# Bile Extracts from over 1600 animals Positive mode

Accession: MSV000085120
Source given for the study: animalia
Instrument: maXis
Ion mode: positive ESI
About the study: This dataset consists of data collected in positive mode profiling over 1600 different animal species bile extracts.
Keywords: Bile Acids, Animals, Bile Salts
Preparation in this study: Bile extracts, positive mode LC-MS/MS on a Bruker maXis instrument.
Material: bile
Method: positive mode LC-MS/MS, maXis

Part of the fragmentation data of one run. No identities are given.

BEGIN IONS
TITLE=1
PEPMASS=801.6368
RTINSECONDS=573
801.6375 100
673.5241 2
633.5162 2
434.2949 8
434.2240 4
434.1708 2
433.2914 42
430.9049 2
402.2609 4
401.2650 14
401.2099 2
373.2238 3
369.3522 5
369.2381 7
358.2235 2
342.2108 6
341.2094 26
326.8862 3
265.1721 3
264.2594 3
252.2534 2
236.2423 3
226.9471 17
216.9176 3
200.9512 6
184.0672 3
158.9648 3
135.0053 2
END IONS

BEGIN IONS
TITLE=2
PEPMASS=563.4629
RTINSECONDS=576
563.4626 100
561.4908 5
561.3878 6
560.4896 6
264.2648 6
226.9542 67
226.9233 11
209.1152 4
195.0520 5
158.9620 37
156.9323 4
154.9727 5
139.1134 5
END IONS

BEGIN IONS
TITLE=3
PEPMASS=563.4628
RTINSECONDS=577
563.4677 100
561.4991 7
561.3898 9
560.4747 8
391.3618 5
244.9766 5
229.2393 5
226.9481 55
210.1254 5
209.1160 8
159.9678 6
158.9622 35
END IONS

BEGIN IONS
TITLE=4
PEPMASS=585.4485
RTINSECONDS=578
585.4474 100
583.4844 7
583.4301 5
582.5955 6
529.3865 19
303.1945 5
244.9790 8
243.9480 4
226.9490 8
226.9327 7
216.9244 6
215.0900 4
200.9602 5
165.0750 5
158.9656 10
135.0054 4
END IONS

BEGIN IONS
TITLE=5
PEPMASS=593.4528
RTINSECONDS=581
593.4543 100
591.4940 6
553.4344 3
365.2342 3
356.3590 3
339.2123 3
335.2728 3
320.8568 4
312.3197 3
283.2660 4
252.8845 3
233.9174 3
226.9490 4
225.0694 8
218.9201 4
201.1015 3
198.1329 3
183.0768 3
169.1058 2
132.0047 3
120.9956 2
END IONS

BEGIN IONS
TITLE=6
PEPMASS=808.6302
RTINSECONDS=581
808.6299 100
806.6224 8
806.5477 6
805.5898 12
805.4299 5
804.6103 15
610.5734 6
605.5644 6
505.3116 5
472.9022 7
470.3719 6
445.3071 6
444.2973 6
369.3468 14
367.3130 5
336.9309 11
336.8688 7
294.9372 7
270.9785 9
264.2677 16
252.2605 6
250.2550 7
236.2399 7
226.9529 17
223.1254 6
200.9530 28
196.1731 6
184.0847 11
END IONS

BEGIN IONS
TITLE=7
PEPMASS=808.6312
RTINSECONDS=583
808.6297 100
806.6225 12
805.6299 16
805.5574 6
804.6816 7
804.5797 7
624.5599 7
614.5761 5
445.2759 6
369.3434 15
336.9349 12
336.9038 7
317.1745 6
302.9524 5
278.2949 7
270.9844 8
268.9625 5
264.2676 9
250.2605 6
226.9518 21
216.9272 5
200.9525 20
196.1739 7
195.9767 6
158.9641 11
149.1359 6
146.9787 7
132.9980 5
END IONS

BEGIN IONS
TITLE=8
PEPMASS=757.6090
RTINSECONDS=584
757.6027 100
755.5861 18
740.6075 11
739.6011 18
739.5545 13
430.9221 6
391.1797 5
390.2605 8
389.2674 47
389.2060 10
389.1482 8
388.2493 9
388.2025 5
387.2419 37
385.2342 7
372.2498 12
371.2552 53
362.9225 6
362.8581 5
352.8945 13
236.2468 10
226.9520 35
216.9168 26
200.9558 17
184.0783 7
184.0526 5
158.9650 10
124.9427 6
END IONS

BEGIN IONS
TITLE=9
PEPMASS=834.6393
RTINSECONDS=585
834.6423 79
832.6579 11
832.5391 8
832.4763 8
831.6579 11
831.6116 9
831.4422 5
498.8779 5
472.8265 5
465.1616 5
463.3123 5
430.9078 10
430.8733 5
396.8751 7
362.9172 29
354.8892 5
348.1854 5
325.2107 5
294.9437 15
243.1837 5
227.9556 6
226.9508 100
226.2192 5
210.1542 5
200.9475 16
184.0655 7
158.9657 35
149.0499 6
END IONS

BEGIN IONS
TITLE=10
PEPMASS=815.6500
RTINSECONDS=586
815.6511 100
813.6312 16
813.5517 5
688.5237 5
687.5027 7
638.6073 5
448.3082 10
448.2782 6
447.3085 41
446.3202 8
446.2788 4
445.2874 14
429.2926 8
387.2452 11
385.2304 4
369.2327 9
336.9344 13
320.1597 5
319.1885 4
318.1846 6
270.9798 18
264.2697 5
226.9531 12
216.9278 5
200.9541 12
184.0729 10
147.1157 6
146.0602 5
END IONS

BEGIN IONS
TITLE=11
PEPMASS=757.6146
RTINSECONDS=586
757.6079 100
755.6247 10
755.5844 14
755.5046 5
755.4477 5
740.6147 9
739.6100 19
420.8758 5
410.8445 5
390.2628 17
389.2616 49
388.2514 12
387.2457 41
387.2040 5
372.2579 12
371.2554 47
371.1827 5
362.9411 7
352.8894 17
351.0290 5
254.2560 7
226.9517 34
226.9228 6
216.9251 34
200.9484 13
184.0705 9
164.1528 7
158.9659 23
END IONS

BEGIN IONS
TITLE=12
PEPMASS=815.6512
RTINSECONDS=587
815.6563 100
813.6327 19
797.6276 4
688.5158 5
687.5348 7
686.5308 8
686.4727 7
685.5275 8
448.3114 15
447.3078 51
446.3083 11
445.2866 20
404.9142 5
388.2382 4
387.2502 13
385.2318 6
369.2365 14
336.9263 7
319.1871 8
318.1880 7
270.9821 4
226.9517 22
223.1326 4
216.9198 11
200.9505 14
184.0676 8
158.9589 7
134.9984 5
END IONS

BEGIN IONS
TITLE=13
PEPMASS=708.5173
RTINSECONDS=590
708.5213 10
705.5526 11
665.4430 12
664.4351 17
663.4701 21
663.3712 10
608.3913 35
608.3345 8
607.3922 86
607.2516 16
575.4949 7
552.3400 38
551.3295 100
551.2447 8
497.2712 13
496.2664 28
495.2618 76
439.2012 29
383.1259 10
369.3279 8
336.1981 7
311.0119 9
226.9553 11
218.9215 11
200.9523 29
184.0679 8
158.9681 13
119.0906 7
END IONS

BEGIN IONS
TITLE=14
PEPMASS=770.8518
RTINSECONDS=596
430.8998 7
403.2668 5
403.2399 6
403.2000 4
387.2432 5
371.2513 16
369.2468 6
362.9175 12
336.9241 6
294.9392 14
264.2787 5
250.2493 5
236.2337 6
227.9529 5
226.9530 100
184.0704 4
159.9593 4
158.9652 25
END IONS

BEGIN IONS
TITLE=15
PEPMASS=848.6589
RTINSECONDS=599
848.6559 100
846.6727 9
845.6920 6
845.5557 6
845.0724 4
778.6062 5
614.5595 4
592.4443 4
533.3598 4
484.3339 5
479.2815 4
465.2215 5
400.2592 5
370.3326 5
369.3554 6
244.9767 4
226.9508 25
226.9143 6
217.9298 4
216.9219 10
201.1033 4
200.9498 6
190.9297 7
182.1510 13
158.9692 10
129.0304 4
128.0795 6
END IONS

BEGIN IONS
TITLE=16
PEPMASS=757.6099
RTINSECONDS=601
757.6138 100
755.5941 30
741.6022 3
740.5913 13
739.5759 20
390.2628 13
389.2660 49
388.2457 11
387.2477 40
387.1880 5
373.2209 3
372.2560 24
371.2542 79
369.3625 4
329.1601 3
226.9519 25
216.9235 11
200.9563 3
184.0645 3
161.1394 4
158.9676 5
END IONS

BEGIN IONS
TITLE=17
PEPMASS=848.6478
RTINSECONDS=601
848.6534 100
846.7221 3
846.6149 4
845.5943 4
844.4941 3
709.4147 3
646.5449 3
640.5655 6
576.4003 3
508.9570 3
479.3200 4
442.9481 3
438.9176 3
369.3459 7
297.0935 3
252.9474 3
243.0660 3
226.9508 22
216.9167 4
200.9552 8
158.9656 17
END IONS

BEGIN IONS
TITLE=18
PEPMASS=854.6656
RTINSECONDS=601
854.6675 100
852.7772 6
851.6791 9
851.4783 6
850.6560 9
787.5762 6
516.9044 7
506.7581 5
483.2950 5
448.9264 5
387.2407 7
378.9258 16
370.3524 14
369.3497 31
369.3191 13
328.9226 5
310.9157 10
243.9475 10
242.9554 6
231.0997 6
226.9475 21
218.8945 9
200.9562 9
191.1804 8
158.9660 9
147.1209 8
121.1039 9
END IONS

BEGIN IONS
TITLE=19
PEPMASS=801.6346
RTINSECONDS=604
801.6320 100
686.4797 4
434.2936 8
433.2929 66
433.1801 5
401.2648 18
373.2329 10
370.3566 5
370.2466 6
369.3480 7
369.2393 8
362.9299 6
342.2100 6
341.2017 28
336.9248 6
319.1875 10
282.2628 4
278.2863 5
264.2735 11
236.2285 5
227.9448 4
226.9526 30
226.9098 5
224.2353 6
200.9546 13
184.0712 5
161.1088 5
158.9562 7
END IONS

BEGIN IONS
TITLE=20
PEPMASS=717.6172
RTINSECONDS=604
649.5164 9
370.3495 19
369.3482 100
273.2608 10
259.2425 9
257.2250 13
247.2319 9
243.2074 14
233.2265 13
229.1971 17
226.9485 11
215.1731 10
203.1692 9
189.1597 12
187.1504 18
184.0729 8
179.1431 17
175.1461 27
161.1317 43
151.1440 12
149.1350 17
148.1162 10
147.1150 49
135.1158 13
119.0845 12
111.1182 12
109.1008 14
95.0874 18
END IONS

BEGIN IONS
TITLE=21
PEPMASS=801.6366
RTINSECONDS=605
801.6352 100
799.6265 5
688.5479 4
603.5985 5
602.5819 7
435.2929 11
434.2906 20
433.2892 55
433.2203 8
402.2712 10
401.2485 12
373.2314 10
370.3508 5
369.2425 12
362.9347 7
359.2121 7
341.2110 36
336.9222 8
332.1956 5
320.1896 4
264.2716 14
250.2585 5
236.2343 14
226.9486 31
200.9520 6
184.0756 7
158.9664 7
147.1297 4
END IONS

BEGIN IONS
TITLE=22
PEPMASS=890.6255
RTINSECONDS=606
888.6780 4
846.5981 4
845.6271 7
825.6793 11
824.6497 10
824.5828 8
823.6389 36
822.6416 100
822.4321 5
758.6228 10
757.6104 29
757.5182 11
756.6010 5
592.4915 4
570.8834 4
488.8824 4
371.2632 10
362.9245 5
282.9375 4
260.1463 5
243.9376 6
226.9513 25
226.9256 8
226.8977 4
216.9014 4
205.1810 5
174.0388 5
158.9643 16
END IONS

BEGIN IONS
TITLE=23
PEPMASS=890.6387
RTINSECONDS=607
887.7149 5
844.6166 10
825.6471 5
824.6662 14
823.6589 47
823.4507 5
822.6403 100
822.3870 6
821.6367 5
758.6028 11
757.6143 33
757.4381 5
756.6068 8
755.6036 6
739.5899 5
371.2467 12
369.3542 6
360.3236 4
352.8872 6
336.9324 4
230.1583 4
226.9556 16
216.9260 6
216.8998 4
200.9514 4
158.9707 10
149.1336 4
135.0071 4
END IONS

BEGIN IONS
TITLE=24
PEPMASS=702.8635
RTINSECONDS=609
632.5642 5
430.9192 4
362.9230 11
226.9522 100
158.9647 20
END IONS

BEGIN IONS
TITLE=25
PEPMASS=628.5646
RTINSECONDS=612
628.5653 100
626.6525 5
610.5523 8
354.9013 9
226.9496 17
218.9139 11
216.9145 7
200.9539 13
200.9201 6
158.9648 8
135.0024 7
END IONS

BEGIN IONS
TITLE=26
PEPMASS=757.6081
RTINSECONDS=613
757.6064 71
755.5921 70
755.4805 8
740.6009 7
739.6069 14
390.2683 5
389.2606 21
388.2524 31
387.2487 100
372.2572 11
371.2543 51
226.9517 5
216.9274 5
END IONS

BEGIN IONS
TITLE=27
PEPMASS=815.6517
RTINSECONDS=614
815.6495 100
813.6346 95
813.5019 7
757.6050 5
687.5294 6
686.5299 6
633.5123 5
448.3162 9
448.2523 7
447.3040 56
446.2947 27
446.2204 5
445.2906 100
445.1997 8
429.3013 8
387.2552 16
385.2354 10
370.2317 5
369.2401 20
336.9202 6
319.1911 7
319.1602 4
278.2889 10
270.9680 7
265.1681 7
226.9461 12
200.9519 17
184.0783 8
END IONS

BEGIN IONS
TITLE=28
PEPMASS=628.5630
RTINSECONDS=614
628.5585 100
626.5178 8
597.6474 5
284.9976 6
270.9613 5
250.2559 10
227.9571 9
226.9538 21
218.9193 9
217.1267 6
216.9283 8
188.1466 5
184.1389 5
158.9689 15
134.9921 6
END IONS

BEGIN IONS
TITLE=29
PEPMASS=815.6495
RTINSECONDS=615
815.6487 92
813.6365 100
813.4507 5
813.3895 4
688.5513 5
687.5422 6
686.5191 4
634.6055 4
448.3202 10
447.3052 43
446.2950 22
445.2903 81
445.1453 4
429.2908 6
388.2541 4
387.2469 15
385.2310 6
370.2497 4
369.2412 15
369.1834 6
336.9282 4
319.1890 6
278.2841 5
270.9768 11
265.1801 7
226.9531 6
216.9220 4
200.9525 11
END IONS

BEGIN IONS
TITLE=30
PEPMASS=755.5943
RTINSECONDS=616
755.5908 58
739.5983 8
389.2635 9
388.2512 22
387.2487 100
372.2565 7
371.2534 30
END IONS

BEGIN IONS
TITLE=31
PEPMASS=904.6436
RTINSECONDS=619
902.7008 5
901.7741 5
901.6657 6
838.6738 18
838.5405 6
838.3662 5
837.6533 47
836.6571 89
833.6716 7
566.8436 4
498.9162 6
498.8795 5
432.9293 5
430.9153 27
430.8446 5
369.3559 6
362.9317 37
294.9398 9
228.9626 6
226.9518 100
200.9475 5
158.9672 10
END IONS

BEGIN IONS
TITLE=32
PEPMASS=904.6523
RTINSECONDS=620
902.7220 6
901.6940 9
858.6395 4
839.6679 7
839.6180 4
838.6860 17
838.6191 8
837.6580 41
837.5095 4
836.6580 100
498.9038 16
430.9203 19
401.2545 4
362.9255 30
352.9067 5
294.9335 11
227.9527 4
226.9535 74
225.0913 4
200.9611 5
158.9674 14
END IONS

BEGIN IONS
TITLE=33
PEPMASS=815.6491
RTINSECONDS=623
815.6516 100
813.6327 56
813.4529 3
797.6444 3
448.3111 9
447.3055 34
446.2943 13
445.2886 62
445.2100 3
445.1606 3
429.3034 6
387.2493 9
370.2452 4
369.2381 18
336.9221 3
278.2848 7
270.9792 3
226.9523 3
200.9516 4
END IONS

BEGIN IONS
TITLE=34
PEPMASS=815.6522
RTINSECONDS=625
815.6458 100
813.6379 59
797.6367 2
448.3012 8
447.3067 37
447.1965 3
446.2929 17
445.2897 59
429.2987 9
388.2526 4
387.2492 12
370.2412 6
369.2322 16
278.2822 4
270.9819 3
200.9556 4
END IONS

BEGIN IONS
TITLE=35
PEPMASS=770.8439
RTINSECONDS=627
430.9139 5
387.2468 4
371.2514 8
362.9212 16
294.9359 7
227.9519 7
226.9518 100
158.9671 14
END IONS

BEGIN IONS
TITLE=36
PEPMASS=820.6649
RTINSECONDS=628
820.6654 59
818.6697 26
818.6226 16
817.6605 79
816.6617 100
816.5048 8
757.6204 14
756.5996 11
755.5840 32
755.5186 10
449.3174 15
448.3109 24
448.1947 6
447.3025 26
430.3062 16
429.2834 9
388.2513 34
387.2473 24
370.2375 17
369.3537 18
369.2285 15
362.9199 7
344.8586 8
340.9595 6
263.1608 6
226.9527 22
216.9296 11
210.1867 8
END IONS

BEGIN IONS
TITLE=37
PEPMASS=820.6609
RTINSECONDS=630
820.6646 65
818.6606 24
817.6493 68
817.5327 7
816.6522 100
816.5300 10
816.4750 7
756.5779 8
755.5944 12
755.4943 5
449.2846 10
448.3058 32
447.3019 22
430.3199 7
430.2825 6
429.3011 7
388.2524 11
388.2260 7
387.2497 32
371.2533 7
370.2433 23
369.2381 19
336.9343 5
226.9497 24
221.1057 5
216.9133 6
210.1871 14
200.9519 5
END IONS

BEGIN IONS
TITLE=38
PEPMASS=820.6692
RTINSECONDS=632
820.6636 67
818.6645 35
817.6623 71
817.5864 19
817.5450 13
816.6573 100
816.5353 14
816.4796 9
798.6158 7
756.6171 7
756.5604 7
755.5809 16
449.3168 17
448.3082 34
447.3089 20
430.2992 10
429.2976 9
388.2430 8
388.1265 8
387.2368 21
382.1387 6
371.2472 8
370.2495 18
369.2404 27
319.1841 6
226.9536 18
216.9223 12
158.9538 6
END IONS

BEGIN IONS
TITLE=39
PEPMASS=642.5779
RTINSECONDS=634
642.5691 100
640.6052 5
640.5421 3
373.2345 6
296.9496 3
275.1289 3
264.2702 4
226.9572 5
200.9514 9
158.9656 5
END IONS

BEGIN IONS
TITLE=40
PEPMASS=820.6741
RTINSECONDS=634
818.6537 31
817.6599 86
816.6447 100
816.4628 8
757.5783 10
756.5916 13
755.5970 26
755.5351 7
449.3128 9
448.3087 36
448.2534 7
447.3137 34
447.2586 11
430.3012 14
429.3025 11
388.2521 14
388.2016 7
387.2408 20
371.2625 6
370.2424 22
369.3465 14
369.2469 9
369.2195 9
369.1913 9
226.9519 26
210.1832 13
158.9671 6
158.9485 8
END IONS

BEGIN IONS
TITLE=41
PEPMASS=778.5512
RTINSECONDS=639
644.5900 8
643.5775 42
643.4479 6
642.5744 100
642.4711 8
583.8602 4
407.2364 7
389.2520 4
388.2538 6
387.2323 5
370.3517 7
369.3583 16
369.3141 6
365.2643 6
362.9252 5
347.2601 5
300.9857 5
277.1233 4
226.9525 19
226.9264 6
218.9163 7
215.1779 8
200.9490 11
134.9956 8
134.1084 4
134.0170 5
121.0999 5
END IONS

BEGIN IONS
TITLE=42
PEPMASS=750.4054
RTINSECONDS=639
747.5381 5
712.3978 13
712.3635 12
711.3709 61
711.2493 7
710.3769 33
710.2639 8
709.3730 100
709.2908 12
709.2597 11
617.5688 20
616.5614 37
387.2510 66
387.1315 6
385.2347 7
383.1130 5
382.1184 9
379.2286 6
369.3477 6
369.2967 5
347.0031 5
270.9827 9
244.9844 6
226.9510 12
216.9282 6
200.9553 8
161.1300 5
158.9659 11
END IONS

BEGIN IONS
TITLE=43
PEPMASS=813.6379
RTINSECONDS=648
813.6379 100
448.2968 4
447.3046 21
446.2975 22
446.2319 3
445.2919 68
387.2495 5
385.2362 4
369.2405 7
336.9184 3
270.9774 4
226.9514 3
200.9525 6
END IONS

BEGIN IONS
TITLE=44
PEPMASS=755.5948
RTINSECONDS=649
755.5951 66
389.2547 5
388.2551 23
387.2487 100
END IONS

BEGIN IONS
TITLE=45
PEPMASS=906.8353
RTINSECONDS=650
837.6717 4
836.6639 4
498.9030 5
430.9148 27
362.9291 43
295.9366 4
294.9352 15
226.9523 100
158.9603 8
END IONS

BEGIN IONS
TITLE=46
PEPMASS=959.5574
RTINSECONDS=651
825.6471 5
821.6317 5
820.6697 6
820.6292 5
757.6010 12
756.6121 20
755.5799 26
624.8615 7
595.2907 5
430.9099 10
420.8879 6
387.2379 7
362.9027 9
360.2191 5
326.8571 5
298.0350 5
294.9322 6
231.0611 5
226.9517 100
216.9296 12
204.9856 5
200.9420 7
176.0737 5
158.9629 49
114.0756 6
END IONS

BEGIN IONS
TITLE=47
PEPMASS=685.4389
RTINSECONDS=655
685.4297 100
683.5979 7
618.5797 6
617.5574 7
616.5623 10
616.5113 5
369.3803 5
369.3431 11
350.0431 6
343.2185 7
321.2550 9
319.1950 6
319.1472 12
257.2003 5
247.1937 5
226.9517 17
216.9141 8
200.9614 5
175.1432 5
158.9641 10
149.0950 11
97.0996 5
END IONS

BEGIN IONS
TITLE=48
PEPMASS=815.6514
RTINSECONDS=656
815.6505 100
813.6350 86
813.4194 4
448.3109 10
447.3078 43
446.2896 18
445.2903 86
445.1906 4
429.2987 5
415.2869 3
387.2514 12
385.2278 4
370.2518 4
369.2373 13
355.2244 6
355.1986 4
270.9763 6
226.9523 6
200.9526 6
END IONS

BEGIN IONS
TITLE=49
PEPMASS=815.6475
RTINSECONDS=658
815.6493 100
813.6329 60
813.4487 3
448.3127 7
447.3072 36
447.2195 3
446.2933 13
445.2918 57
445.1912 3
429.2997 2
388.2546 4
387.2427 8
385.2285 4
369.2320 11
355.2259 6
270.9752 9
226.9506 5
200.9536 4
END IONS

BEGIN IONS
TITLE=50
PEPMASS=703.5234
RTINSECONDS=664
703.5187 34
362.9229 4
336.1848 18
335.1825 100
226.9516 81
158.9655 16
END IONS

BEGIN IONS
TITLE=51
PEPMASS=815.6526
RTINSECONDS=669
815.6516 100
813.6384 33
634.5060 4
633.5207 10
449.3088 2
448.3105 15
447.3072 52
446.2933 7
445.2919 28
429.2933 4
406.9425 2
388.2504 2
387.2483 12
370.2478 3
369.2443 13
270.9749 5
265.1746 12
226.9525 5
223.1278 3
205.1212 4
200.9518 4
END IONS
